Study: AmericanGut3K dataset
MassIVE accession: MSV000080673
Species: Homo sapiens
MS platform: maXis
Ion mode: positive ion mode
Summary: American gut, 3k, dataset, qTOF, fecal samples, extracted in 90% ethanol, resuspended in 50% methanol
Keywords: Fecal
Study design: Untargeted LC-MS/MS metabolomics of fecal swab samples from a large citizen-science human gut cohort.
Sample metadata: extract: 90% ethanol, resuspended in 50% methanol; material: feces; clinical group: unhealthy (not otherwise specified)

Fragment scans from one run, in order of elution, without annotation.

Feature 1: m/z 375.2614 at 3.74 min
83.048	100.0
84.053	11.2
87.042	9.6
98.095	13.7
114.986	8.0
115.075	54.7
116.069	22.4
116.106	18.2
127.076	9.8
156.136	7.6
158.119	56.7
199.118	21.2
287.101	25.7
296.718	8.2
331.132	18.4
332.140	12.9
373.162	10.2
375.263	85.1

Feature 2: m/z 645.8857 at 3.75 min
87.044	29.5
89.058	70.8
133.084	66.1
144.076	13.1
177.111	36.1
188.101	10.9
221.138	14.5
265.163	10.6
276.154	10.3
342.200	13.3
634.895	23.6
635.896	12.8
637.375	25.0
637.875	16.2
643.408	39.1
643.912	37.8
644.024	21.6
645.886	100.0

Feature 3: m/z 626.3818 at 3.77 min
89.059	16.1
133.084	24.1
177.113	16.7
199.123	4.2
221.140	19.2
243.153	10.4
245.939	4.7
265.160	4.2
269.931	5.6
393.976	8.1
559.016	5.9
622.028	7.6
623.032	100.0
623.874	6.8
624.030	24.9
624.380	7.0

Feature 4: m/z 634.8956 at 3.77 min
89.058	28.7
103.040	13.8
133.085	100.0
155.097	8.5
162.098	7.4
177.109	21.2
178.112	7.8
188.100	17.9
199.126	17.9
208.146	10.7
221.135	20.4
222.141	8.5
243.151	18.1
265.162	10.7
405.114	8.7
441.270	11.3
633.342	19.4
634.897	15.5

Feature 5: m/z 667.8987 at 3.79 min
89.058	53.4
124.079	14.4
133.085	78.4
134.089	12.1
144.076	15.0
177.109	20.5
193.050	18.5
232.129	10.9
237.077	27.9
262.067	11.7
339.710	12.9
651.324	14.6
656.903	29.4
657.404	24.0
659.384	28.7
665.423	60.2
665.923	76.4
667.899	100.0

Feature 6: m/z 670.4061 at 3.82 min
87.036	14.5
89.058	100.0
110.127	16.3
124.082	18.2
133.084	92.3
177.112	51.4
213.125	11.7
221.138	42.2
243.153	19.1
265.163	11.4
267.142	11.4
309.185	14.8
441.273	14.5
533.244	12.0
659.383	12.6
659.871	14.1
667.903	23.4
668.397	44.9

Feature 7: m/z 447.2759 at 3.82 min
80.057	27.3
87.044	8.6
89.058	41.9
102.067	49.3
103.037	7.9
124.079	37.5
133.084	100.0
146.095	14.1
155.097	35.9
170.022	7.4
177.110	58.4
199.125	12.5
208.127	6.9
219.132	8.4
221.135	15.8
257.820	14.6
445.161	7.2
445.199	7.2

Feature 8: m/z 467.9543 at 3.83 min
89.060	100.0
102.066	12.5
124.078	33.3
131.072	11.9
133.084	71.9
144.078	17.5
149.082	8.3
155.097	27.4
175.090	9.1
177.110	60.1
188.098	13.5
199.124	11.4
202.085	8.9
209.104	9.6
210.115	11.0
215.130	11.4
221.130	20.0
222.133	8.9

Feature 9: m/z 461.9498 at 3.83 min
80.055	60.4
87.042	13.4
89.058	72.0
102.068	48.9
117.088	11.6
119.039	8.9
124.081	85.0
133.086	100.0
134.090	9.1
146.091	28.4
155.100	23.6
177.112	31.8
178.110	8.9
188.101	15.9
293.230	9.8
301.852	8.2
445.187	9.5
460.246	9.1

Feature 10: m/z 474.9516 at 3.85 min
79.023	11.4
80.054	31.0
89.058	100.0
102.069	50.2
124.081	37.6
133.085	78.4
144.079	12.9
146.097	13.2
168.105	12.7
177.111	53.3
188.105	14.5
190.121	10.9
191.773	13.7
199.125	41.9
221.136	19.3
265.164	12.7
287.149	26.1
471.898	12.2

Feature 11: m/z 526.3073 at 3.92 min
80.054	32.7
87.044	12.8
89.058	100.0
102.067	16.6
124.077	13.3
133.085	85.4
168.109	16.8
177.111	76.1
178.116	14.8
188.102	43.5
190.099	14.3
219.111	13.6
221.135	41.0
222.143	13.1
232.135	19.3
243.155	14.3
265.160	25.9
518.974	19.1

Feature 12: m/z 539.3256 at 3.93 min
89.059	68.0
102.068	10.0
133.085	100.0
168.113	13.0
177.113	35.5
185.779	11.1
188.102	18.2
195.123	10.6
199.123	21.9
210.116	11.7
221.122	17.6
235.794	13.5
263.146	14.9
298.169	11.1
346.198	12.7
367.869	12.2
399.219	10.3
502.000	11.9

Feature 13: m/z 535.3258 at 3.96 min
87.043	11.2
89.058	40.2
102.067	29.7
124.081	28.2
133.086	84.0
146.094	10.7
155.098	29.2
166.091	10.9
177.112	100.0
188.101	10.7
199.125	37.2
221.138	22.5
239.146	12.5
243.153	21.9
254.143	12.7
265.165	9.4
427.225	11.9
533.252	12.4

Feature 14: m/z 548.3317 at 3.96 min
89.059	100.0
102.069	19.4
133.085	72.2
144.078	25.2
146.092	18.4
155.097	45.3
168.104	15.2
177.111	71.2
178.111	30.1
199.122	12.3
219.112	19.7
221.133	26.2
222.147	17.2
232.138	17.5
243.150	30.7
254.142	20.1
465.127	11.7
526.000	11.7

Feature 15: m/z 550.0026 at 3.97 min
89.060	50.1
90.062	6.6
102.067	23.8
133.085	100.0
144.077	11.9
146.094	18.8
155.097	27.7
166.091	17.4
177.111	53.3
199.124	22.1
221.137	30.4
243.152	15.2
265.164	10.0
268.090	6.9
309.195	12.1
379.189	6.7
541.343	8.9
547.241	7.1

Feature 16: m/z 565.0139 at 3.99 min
87.043	11.7
89.058	45.6
102.069	14.2
124.081	21.7
131.078	7.1
133.085	100.0
146.091	21.5
155.098	36.1
177.082	8.7
177.113	41.1
178.116	12.4
199.126	16.3
221.139	32.3
243.152	20.6
265.166	14.3
309.188	12.5
562.283	9.5
563.305	11.0

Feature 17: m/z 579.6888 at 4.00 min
87.042	12.1
89.059	66.8
90.061	16.0
102.066	17.7
117.088	14.5
124.081	23.4
133.084	100.0
146.093	30.5
155.098	57.7
175.097	18.3
177.093	13.6
177.113	22.8
178.113	19.8
198.047	14.5
199.120	33.1
210.114	17.5
212.142	14.5
221.137	29.0

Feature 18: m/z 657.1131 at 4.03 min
89.059	5.4
100.111	12.7
188.105	3.6
195.917	3.3
210.115	3.5
221.119	3.7
256.974	5.3
260.959	3.4
327.113	3.6
394.278	3.8
531.109	3.7
531.996	3.6
532.108	18.0
533.087	3.5
610.355	3.4
650.383	3.9
650.899	6.5
657.111	100.0

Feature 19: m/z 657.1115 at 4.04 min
81.073	5.6
87.040	5.6
100.111	19.1
109.067	5.0
111.077	4.2
179.092	5.0
246.935	4.9
303.186	4.6
471.180	4.2
496.023	4.6
531.132	5.0
532.095	19.7
619.376	4.4
623.699	5.8
635.042	4.8
652.407	5.4
655.304	4.4
657.113	100.0

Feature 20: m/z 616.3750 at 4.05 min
87.047	33.9
89.059	100.0
133.085	70.0
177.111	41.7
227.928	29.4
243.941	30.6
245.942	41.7
246.924	42.2
267.941	31.1
287.943	55.6
309.954	83.3
329.960	34.4
331.951	63.3
351.958	33.3
352.943	53.9
393.971	60.5
455.975	33.3
540.001	88.3

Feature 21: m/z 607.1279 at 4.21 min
100.110	27.9
133.084	16.1
144.073	9.1
180.109	15.4
197.081	11.2
259.152	11.2
299.143	10.2
301.152	9.6
303.170	13.0
305.151	15.4
343.150	13.0
430.927	9.9
509.151	11.5
527.193	14.6
529.627	11.5
592.693	9.4
605.290	16.4
607.130	100.0

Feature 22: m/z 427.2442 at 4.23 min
117.093	6.4
155.076	4.4
177.114	3.9
251.198	4.9
290.013	4.2
310.185	4.6
333.262	3.7
343.160	5.3
357.818	4.9
381.229	3.7
407.274	3.6
421.080	5.6
423.200	7.9
424.280	5.4
425.178	12.2
425.267	6.4
425.287	7.0
427.243	100.0

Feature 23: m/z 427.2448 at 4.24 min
83.063	7.2
110.069	11.0
133.101	7.5
165.131	8.5
223.151	6.6
232.101	7.2
240.085	7.8
262.095	14.1
283.091	8.1
298.160	6.9
317.078	7.8
321.116	9.1
361.096	9.1
382.024	7.5
403.047	8.8
405.465	10.0
425.308	14.7
427.242	100.0

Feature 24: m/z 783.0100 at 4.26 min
100.111	46.2
111.004	5.9
125.093	4.9
135.008	5.9
179.089	4.9
221.082	5.3
361.099	4.9
372.140	6.3
375.008	5.9
381.156	6.8
384.137	4.9
387.259	9.8
465.202	5.5
602.971	5.9
617.640	5.1
657.997	33.7
659.024	7.4
783.009	100.0

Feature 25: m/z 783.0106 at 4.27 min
100.111	13.2
101.104	1.7
290.162	2.2
309.166	1.9
372.825	3.2
397.008	2.1
398.836	5.4
425.079	2.4
427.231	2.1
428.249	2.1
569.845	2.6
607.778	1.9
610.038	1.8
657.002	3.6
657.993	22.1
659.001	8.8
689.750	1.8
783.009	100.0

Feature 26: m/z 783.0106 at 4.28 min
100.111	19.2
397.029	2.7
398.832	3.7
401.263	2.4
405.256	2.2
425.030	3.3
426.257	2.3
440.198	2.3
469.118	2.9
489.955	2.3
540.305	2.4
566.688	2.9
614.162	2.3
657.016	5.7
657.990	20.4
659.008	6.3
694.223	2.5
783.008	100.0

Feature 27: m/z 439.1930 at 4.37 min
124.106	9.1
161.097	9.6
177.133	18.1
241.129	10.2
282.181	9.9
293.140	10.2
301.883	10.5
319.154	12.3
365.278	13.7
377.159	27.5
377.692	9.6
379.223	10.5
390.986	11.1
411.981	9.4
436.326	10.2
437.178	44.7
437.234	34.5
439.197	100.0

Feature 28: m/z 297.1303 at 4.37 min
84.076	7.7
91.055	8.0
95.087	8.6
120.081	10.7
133.104	6.8
137.097	9.2
172.134	7.1
187.148	7.1
191.181	7.7
221.022	7.1
238.101	8.0
244.131	9.2
254.095	9.2
259.144	6.8
273.064	6.8
295.021	8.3
295.148	16.9
297.133	100.0

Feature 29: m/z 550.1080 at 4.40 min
100.114	27.1
203.177	7.8
219.062	7.8
243.076	7.8
246.927	10.5
259.096	8.1
303.181	7.8
331.136	7.8
395.222	8.5
413.229	9.0
423.879	10.2
429.219	7.6
520.224	9.8
529.201	16.1
533.296	8.1
547.316	9.8
548.348	17.1
550.112	100.0

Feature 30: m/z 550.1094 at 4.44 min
87.044	5.0
100.111	12.5
146.083	5.0
188.100	8.5
221.137	5.6
243.156	7.4
272.935	9.0
274.130	7.0
336.054	5.1
338.138	6.9
413.233	5.8
414.360	5.6
447.228	5.3
447.260	6.7
529.218	13.3
530.189	7.5
547.390	5.6
550.105	100.0

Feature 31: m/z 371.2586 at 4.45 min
111.078	12.3
178.075	11.0
197.133	15.3
213.165	11.0
241.158	22.7
243.142	13.3
249.299	11.7
253.148	11.3
255.177	12.7
299.206	10.7
317.230	13.3
335.230	31.7
353.196	16.7
353.250	87.6
354.247	24.3
355.258	14.0
369.232	14.7
371.253	100.0

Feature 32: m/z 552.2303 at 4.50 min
138.890	7.8
166.098	7.1
189.051	7.1
246.925	7.1
272.940	6.9
369.193	6.8
395.225	23.1
413.232	21.9
431.256	21.0
449.261	7.1
493.196	20.8
511.202	16.0
512.206	7.6
529.214	96.3
530.214	19.6
547.235	17.5
549.358	7.6
550.110	100.0

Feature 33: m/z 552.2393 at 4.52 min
100.110	40.8
272.939	15.3
367.112	11.5
395.224	27.0
396.226	13.6
413.238	37.3
414.235	10.8
431.254	17.6
493.194	29.1
494.192	9.6
503.094	10.3
511.202	21.4
529.215	48.8
530.210	36.6
531.224	10.8
547.224	9.9
550.043	15.0
550.107	100.0

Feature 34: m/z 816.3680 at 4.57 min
239.110	18.2
300.677	19.8
341.172	16.7
345.158	17.2
357.272	24.0
359.077	35.4
370.264	17.2
384.972	24.0
385.091	61.5
386.099	45.8
412.989	18.8
429.117	18.8
439.355	17.2
575.123	17.7
579.250	18.2
639.601	17.2
799.331	37.5
816.362	100.0

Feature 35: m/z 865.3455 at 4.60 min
85.074	11.0
193.052	24.3
265.171	15.8
357.283	16.4
379.150	10.3
385.086	13.4
397.313	14.0
408.135	14.4
431.135	11.0
507.121	11.6
582.353	12.7
636.213	15.8
666.835	11.6
737.918	9.9
746.062	15.1
861.394	10.6
862.388	42.5
865.346	100.0

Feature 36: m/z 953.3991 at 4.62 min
193.050	9.2
341.154	8.4
398.287	8.1
429.112	9.2
451.773	15.0
482.222	8.4
515.173	8.4
523.241	9.7
545.941	8.6
568.754	10.9
593.167	8.6
597.291	11.7
843.783	10.0
888.869	8.4
949.454	22.6
950.419	8.9
950.462	9.7
953.401	100.0

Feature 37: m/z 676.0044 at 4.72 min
117.058	8.7
157.097	9.6
168.046	10.2
179.080	10.2
200.137	9.3
241.829	10.6
261.161	9.9
277.933	9.0
299.981	13.7
319.048	9.3
320.374	9.6
372.821	12.7
398.838	8.7
487.109	9.9
492.739	9.6
591.068	12.7
673.291	13.0
676.000	100.0

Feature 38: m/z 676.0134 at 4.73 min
100.112	8.6
148.005	8.3
194.929	6.8
227.005	7.8
228.975	9.4
255.132	8.3
299.110	7.3
314.211	7.8
316.859	10.2
335.226	8.3
357.281	13.0
372.818	10.9
373.183	7.8
407.156	6.8
534.638	7.8
657.641	8.6
674.078	12.8
676.006	100.0

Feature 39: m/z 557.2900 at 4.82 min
99.082	11.8
107.068	10.0
117.090	28.7
140.068	12.4
166.088	14.8
175.123	9.1
187.155	10.0
233.177	13.0
349.261	21.4
422.215	13.6
449.254	10.9
504.290	11.8
530.120	9.7
541.388	10.3
551.504	11.8
554.336	13.0
555.235	11.2
557.294	100.0

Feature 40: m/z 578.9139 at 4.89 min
147.044	33.3
189.088	19.2
217.919	41.7
237.057	21.2
238.058	11.3
265.049	58.5
297.121	26.7
369.185	14.3
372.820	100.0
391.957	47.2
495.196	15.9
513.223	43.9
514.223	12.4
531.233	30.0
560.909	52.7
561.916	15.1
576.504	11.3
578.910	17.9

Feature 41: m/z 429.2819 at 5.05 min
116.070	6.2
124.076	7.5
133.061	7.5
143.031	7.8
144.075	10.3
195.137	8.8
230.162	9.3
240.148	11.4
295.077	7.5
299.200	6.7
377.143	8.0
383.301	7.2
387.250	7.0
391.133	7.8
406.152	6.2
411.264	8.3
419.227	7.2
429.277	100.0

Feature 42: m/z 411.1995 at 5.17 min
89.059	57.1
119.078	59.2
134.103	69.4
149.133	91.9
188.119	67.4
230.210	93.9
233.150	49.0
265.150	49.0
291.160	87.8
306.106	61.2
349.200	87.8
351.177	77.6
352.181	100.0
367.165	73.5
369.135	51.0
389.417	55.1
409.213	61.2
409.271	75.5

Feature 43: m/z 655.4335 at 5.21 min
98.983	7.8
145.104	5.4
147.117	6.1
213.162	4.4
267.175	4.6
307.240	5.0
325.251	42.0
326.253	9.6
335.238	5.1
353.245	16.2
371.257	100.0
372.260	24.6
389.268	68.6
390.270	17.1
655.434	11.7

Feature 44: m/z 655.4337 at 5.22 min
98.983	14.5
145.104	6.2
147.115	8.4
211.142	5.7
243.137	6.5
267.171	10.3
307.243	5.5
325.251	51.2
326.261	7.8
335.237	7.5
353.247	19.0
371.256	100.0
372.263	31.8
389.265	46.3
390.270	23.4
391.280	5.3
653.290	6.8
655.433	15.7

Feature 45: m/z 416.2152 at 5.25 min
119.085	100.0
120.088	11.1
135.080	11.9

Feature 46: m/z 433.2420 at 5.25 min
107.084	4.3
119.084	100.0
120.087	8.0
129.054	6.2
133.065	5.5
135.080	36.8
136.085	7.6
281.137	16.4
415.211	37.2
416.212	10.7

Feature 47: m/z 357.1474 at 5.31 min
91.051	6.3
122.099	9.0
128.070	6.8
156.017	4.4
173.083	7.6
227.883	5.5
231.128	6.6
260.150	7.4
296.148	8.2
314.167	6.8
315.174	5.7
320.771	8.7
331.192	5.5
333.187	12.0
341.262	10.4
355.205	8.5
357.147	100.0

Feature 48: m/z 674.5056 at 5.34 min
115.074	12.6
117.094	43.9
119.095	12.1
175.132	44.8
233.165	20.2
234.171	12.6
291.208	14.4
292.224	15.2
299.239	15.2
343.129	39.9
350.706	17.9
357.150	41.3
359.148	23.8
361.138	26.0
375.164	21.1
530.779	15.2
657.465	18.8
674.509	100.0

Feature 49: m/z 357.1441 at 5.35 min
161.111	12.1
172.168	8.2
177.164	7.5
200.040	9.1
203.107	9.5
205.112	9.5
239.147	7.5
241.175	9.8
263.228	7.5
295.156	8.8
296.140	6.5
303.090	9.1
313.183	8.5
315.181	11.1
332.209	7.2
355.202	7.8
355.255	10.8
357.149	100.0

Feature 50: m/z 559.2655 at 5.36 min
207.109	8.6
238.098	18.7
239.098	8.1
250.105	22.6
251.106	16.0
262.109	12.6
269.043	8.8
276.117	8.8
292.150	12.2
294.175	10.2
306.131	15.6
321.211	7.7
380.174	13.1
422.214	13.3
440.225	100.0
441.224	9.9
466.203	41.1
541.249	8.1

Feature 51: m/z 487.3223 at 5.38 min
104.106	8.8
131.085	16.2
145.093	10.9
149.133	13.7
183.129	10.0
191.147	10.3
192.136	8.8
247.171	12.8
268.985	10.6
365.140	13.4
373.244	9.7
401.158	14.4
421.131	8.8
425.824	10.0
426.147	9.7
444.144	21.9
449.181	10.6
487.325	100.0

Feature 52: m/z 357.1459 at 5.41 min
85.030	6.6
97.067	7.9
107.056	8.5
133.064	7.5
165.115	9.8
166.954	7.5
173.134	8.5
213.130	8.5
215.177	8.5
225.165	9.2
261.180	10.2
269.152	7.9
304.152	6.9
315.182	12.1
315.354	6.2
355.211	9.2
355.273	19.0
357.146	100.0

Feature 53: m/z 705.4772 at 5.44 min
147.115	4.8
337.254	5.9
355.264	4.9
357.277	100.0
358.280	20.4
375.287	12.6

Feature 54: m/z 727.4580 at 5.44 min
157.096	4.5
207.062	4.6
357.276	6.8
413.269	17.4
415.281	100.0
416.291	20.3
433.293	7.3
665.309	6.1
703.285	6.2
725.333	6.7

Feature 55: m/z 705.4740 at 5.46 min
135.114	12.4
163.153	9.1
175.149	6.6
185.131	10.0
209.158	6.0
225.162	9.7
247.170	6.4
285.214	6.1
337.251	17.2
338.251	9.0
355.263	54.2
356.265	9.5
357.146	6.4
357.278	100.0
358.279	24.1
373.274	55.0
374.275	12.7
375.290	19.0

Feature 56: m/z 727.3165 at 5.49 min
157.099	9.6
191.107	8.3
225.157	10.5
283.204	8.8
285.188	8.1
373.270	13.5
412.234	11.7
413.270	100.0
414.268	32.1
415.277	18.2
416.275	10.3
545.280	15.2
607.259	10.0
665.294	8.5
667.300	14.5
668.295	9.8
725.333	42.7
727.321	60.7

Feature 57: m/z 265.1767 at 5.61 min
215.133	10.0
223.012	9.4
265.175	100.0

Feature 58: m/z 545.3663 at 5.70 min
109.048	5.8
113.059	5.8
130.047	7.2
176.023	6.3
177.159	6.3
199.890	6.0
232.131	8.1
253.190	10.0
259.112	7.7
284.156	6.3
285.227	7.0
344.254	5.6
371.160	7.7
406.274	5.6
426.027	6.5
466.215	6.5
493.995	6.3
545.360	100.0

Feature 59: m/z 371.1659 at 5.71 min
91.051	11.7
109.096	7.2
128.060	5.1
142.998	6.4
161.088	5.1
206.168	9.0
251.210	9.6
263.154	6.9
327.194	6.6
328.194	7.2
329.216	5.3
338.211	5.6
346.218	5.1
348.218	4.5
352.315	5.3
353.213	7.4
369.307	8.0
371.162	100.0

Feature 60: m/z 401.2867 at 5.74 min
115.956	8.7
116.039	9.6
125.062	8.7
155.006	8.7
211.047	6.2
243.937	6.5
246.920	7.4
363.197	15.5
366.998	9.3
378.000	12.7
379.026	12.4
399.135	5.0
399.265	23.2
401.284	100.0

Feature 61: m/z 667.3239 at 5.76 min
115.056	9.1
177.106	10.6
227.178	15.6
285.222	10.2
341.212	10.2
345.211	9.8
361.148	9.3
367.216	12.8
487.259	11.3
547.285	20.8
607.306	21.7
608.306	12.1
609.280	15.4
663.408	9.3
664.427	16.9
665.305	18.0
665.431	20.0
667.332	100.0

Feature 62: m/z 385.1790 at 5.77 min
85.027	6.5
99.987	5.9
136.046	7.2
145.051	9.7
159.008	10.9
177.109	9.3
235.126	7.8
238.920	6.2
255.169	8.7
258.991	6.2
263.144	5.0
342.216	6.9
345.100	5.3
385.180	100.0

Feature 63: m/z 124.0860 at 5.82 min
123.090	10.4
124.038	4.0
124.085	100.0

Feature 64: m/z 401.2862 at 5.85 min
123.116	5.8
142.078	5.5
191.104	9.8
243.108	5.8
245.936	10.4
257.124	5.8
266.949	6.4
267.189	6.4
279.160	8.0
281.208	7.3
333.184	6.1
337.210	9.8
363.192	6.4
366.995	14.7
388.101	8.3
391.094	6.4
399.241	13.5
401.290	100.0

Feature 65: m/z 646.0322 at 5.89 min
86.101	12.3
104.058	9.9
175.139	9.0
186.965	7.8
189.167	9.0
199.147	8.7
251.056	11.4
277.000	8.4
305.199	9.0
309.198	9.0
403.255	9.6
509.508	12.3
524.291	9.9
572.957	9.9
600.364	9.0
638.393	8.7
644.015	11.4
646.029	100.0

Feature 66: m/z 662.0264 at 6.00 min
86.096	22.6
89.059	10.2
117.090	10.8
153.034	10.2
173.023	9.9
174.137	10.5
210.117	10.8
243.215	10.2
321.141	10.8
428.729	11.5
436.690	10.2
517.073	12.1
520.503	12.1
561.389	14.0
577.388	11.5
585.329	11.8
660.402	22.0
662.024	100.0

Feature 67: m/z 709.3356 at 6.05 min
147.109	11.6
184.073	10.2
316.105	11.6
409.257	9.9
451.235	12.8
530.273	12.8
589.287	16.4
590.315	13.4
626.782	10.2
649.326	14.6
650.302	11.9
684.745	11.3
703.408	12.2
705.421	11.3
706.389	13.1
706.489	11.0
707.356	17.6
709.339	100.0

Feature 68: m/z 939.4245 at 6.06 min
157.102	9.5
167.014	12.1
175.145	9.8
179.106	11.4
188.151	11.4
253.119	10.1
278.196	10.5
315.136	10.8
503.250	13.1
579.288	9.8
592.618	9.8
599.141	10.8
639.310	11.1
748.410	9.8
819.376	9.8
881.885	10.5
937.464	10.1
939.412	100.0

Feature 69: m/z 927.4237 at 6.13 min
185.100	7.1
185.128	8.0
198.132	7.3
291.210	8.1
305.233	15.3
365.245	12.5
366.263	7.0
600.012	7.5
685.352	7.0
747.354	9.2
808.393	8.1
830.166	11.2
867.373	8.5
868.378	7.5
923.899	6.6
925.434	48.0
925.622	8.3
927.423	100.0

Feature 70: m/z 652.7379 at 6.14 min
85.100	37.2
89.057	46.2
117.089	24.8
133.086	100.0
155.099	26.3
188.105	45.5
199.124	23.7
221.132	24.1
247.205	42.8
311.200	21.1
363.181	24.1
508.505	32.3
645.739	41.7
647.057	25.6
649.763	21.1
650.749	42.1
651.079	37.2
652.732	97.8

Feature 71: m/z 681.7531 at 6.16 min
87.042	18.4
89.060	48.7
133.085	67.8
144.077	14.8
177.110	36.9
188.103	21.1
221.139	33.1
247.203	34.9
291.232	14.5
407.202	17.8
451.233	14.3
674.424	16.4
676.077	17.4
676.406	19.3
676.743	18.6
679.448	14.8
680.101	65.8
681.751	100.0

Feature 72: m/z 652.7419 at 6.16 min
85.101	21.1
89.058	77.6
124.081	20.3
133.084	45.8
166.092	30.6
177.111	50.8
210.115	32.2
221.136	34.9
247.205	28.3
265.164	21.5
291.228	22.6
451.231	34.5
645.404	22.8
646.731	23.6
647.061	20.1
650.739	44.1
651.080	42.7
652.739	100.0

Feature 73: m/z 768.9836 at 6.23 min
89.059	36.3
90.061	5.8
102.066	5.9
133.085	37.1
134.089	5.9
147.080	6.2
177.112	25.1
221.137	14.8
247.206	27.0
291.232	20.8
363.178	5.6
407.203	7.9
757.989	10.1
758.500	6.3
760.972	7.4
766.509	55.6
767.009	41.7
768.987	100.0

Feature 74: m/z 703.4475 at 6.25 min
85.103	8.0
89.059	27.0
133.084	33.4
177.111	29.5
199.123	7.2
243.151	14.8
247.207	15.1
291.232	21.5
407.199	9.6
451.229	13.8
692.454	11.0
694.435	12.0
694.934	8.9
695.424	8.0
700.470	17.1
700.967	40.6
701.474	15.8
703.448	100.0
